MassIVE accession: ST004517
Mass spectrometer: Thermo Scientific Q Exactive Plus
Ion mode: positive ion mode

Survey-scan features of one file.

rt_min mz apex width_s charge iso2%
0.92 296.1703 9.4e5 3 - -
0.92 140.0343 8.0e5 5 - -
0.93 173.1286 2.6e6 7 1 -
0.93 388.1388 9.8e5 3 - -
0.93 187.0576 5.5e5 5 - -
0.95 191.0915 9.4e5 8 - -
0.95 233.0787 5.4e5 5 - -
0.96 195.1228 3.1e6 9 1 -
0.96 247.0580 7.1e5 7 - -
0.96 226.1286 5.4e5 8 - -
0.96 363.0081 4.8e5 6 - -
0.97 209.1021 8.9e5 7 - -
0.99 325.0524 1.9e6 7 1 10
0.99 240.1806 6.9e5 9 - -
1.00 254.1599 8.4e5 9 1 -
1.00 103.0543 5.7e5 8 - -
1.03 98.5121 3.4e6 11 - -
1.03 113.9638 1.8e6 17 - -
1.03 182.0293 1.3e6 10 - -
1.03 110.0201 6.2e5 11 - -
1.09 172.9772 7.5e5 15 - -
1.23 159.9693 5.1e5 15 - -
1.23 182.9853 4.9e5 28 - -
1.25 141.9587 9.0e5 26 - -
1.26 287.2442 4.9e5 3 - -
1.27 157.0609 4.0e6 2 - -
1.27 224.1282 3.7e6 2 1 -
1.27 131.0339 3.6e6 2 - -
1.27 138.0429 3.5e6 2 - -
1.27 146.1308 3.3e6 2 - -
1.27 84.0446 3.1e6 5 - -
1.27 168.1133 3.0e6 2 - -
1.27 186.0761 2.9e6 2 - -
1.27 189.1233 2.5e6 3 1 -
1.27 274.0924 2.5e6 2 - -
1.27 154.0377 2.5e6 2 - -
1.27 239.0520 2.4e6 2 - -
1.27 169.0357 2.4e6 2 - -
1.27 85.0286 2.3e6 3 - -
1.27 244.1293 2.2e6 2 - -
1.27 154.0975 2.1e6 3 - -
1.27 280.1391 2.1e6 2 - -
1.27 110.0349 2.0e6 2 - -
1.27 155.0815 1.9e6 2 - -
1.27 172.0969 1.8e6 2 - -
1.27 254.1248 1.8e6 2 - -
1.27 281.1721 1.7e6 2 - -
1.27 87.0264 1.6e6 2 - -
1.27 250.1286 1.6e6 2 - -
1.27 162.0761 1.6e6 2 - -
1.27 247.1290 1.5e6 2 - -
1.27 166.0725 1.5e6 2 - -
1.27 294.1183 1.4e6 2 - -
1.27 236.1129 1.4e6 2 - -
1.27 276.1078 1.4e6 2 - -
1.27 195.1129 1.4e6 2 - -
1.27 177.0870 1.4e6 2 - -
1.27 245.1496 1.3e6 3 - -
1.27 190.1073 1.3e6 2 - -
1.27 129.0546 1.3e6 3 - -
1.27 173.1650 1.3e6 2 - -
1.27 263.1602 1.2e6 2 - -
1.27 144.1020 1.2e6 3 - -
1.27 247.1653 1.1e6 2 - -
1.27 103.0390 1.1e6 4 - -
1.27 215.1392 1.1e6 4 - -
1.27 186.0874 1.1e6 2 - -
1.27 95.0604 1.0e6 3 - -
1.27 218.1025 1.0e6 3 - -
1.27 293.1706 9.7e5 2 - -
1.27 219.1340 9.6e5 3 - -
1.27 219.0977 8.9e5 3 - -
1.27 275.1237 8.5e5 2 - -
1.27 190.0822 8.4e5 4 - -
1.27 140.0342 8.3e5 2 - -
1.27 192.0325 8.2e5 6 - -
1.27 112.0506 8.0e5 4 - -
1.27 188.0918 7.7e5 2 - -
1.27 210.0609 7.6e5 2 - -
1.27 158.1176 7.5e5 3 - -
1.27 201.1596 7.5e5 2 - -
1.27 138.0547 7.3e5 3 - -
1.27 110.0600 7.2e5 3 - -
1.27 106.0488 7.1e5 4 - -
1.27 189.1598 7.0e5 2 - -
1.27 107.0702 6.7e5 3 - -
1.27 119.0835 6.7e5 3 - -
1.27 285.0374 6.4e5 2 - -
1.27 151.0555 6.3e5 2 - -
1.27 121.0397 6.3e5 2 - -
1.27 256.0817 6.2e5 2 - -
1.27 147.0651 5.9e5 3 - -
1.27 154.0498 5.9e5 2 - -
1.27 321.1292 5.7e5 2 - -
1.27 112.0393 5.6e5 3 - -
1.27 434.2245 5.5e5 2 - -
1.27 132.1133 5.4e5 3 - -
1.27 262.1285 5.4e5 2 - -
1.27 354.1398 5.4e5 3 - -
1.27 176.0553 5.3e5 2 - -
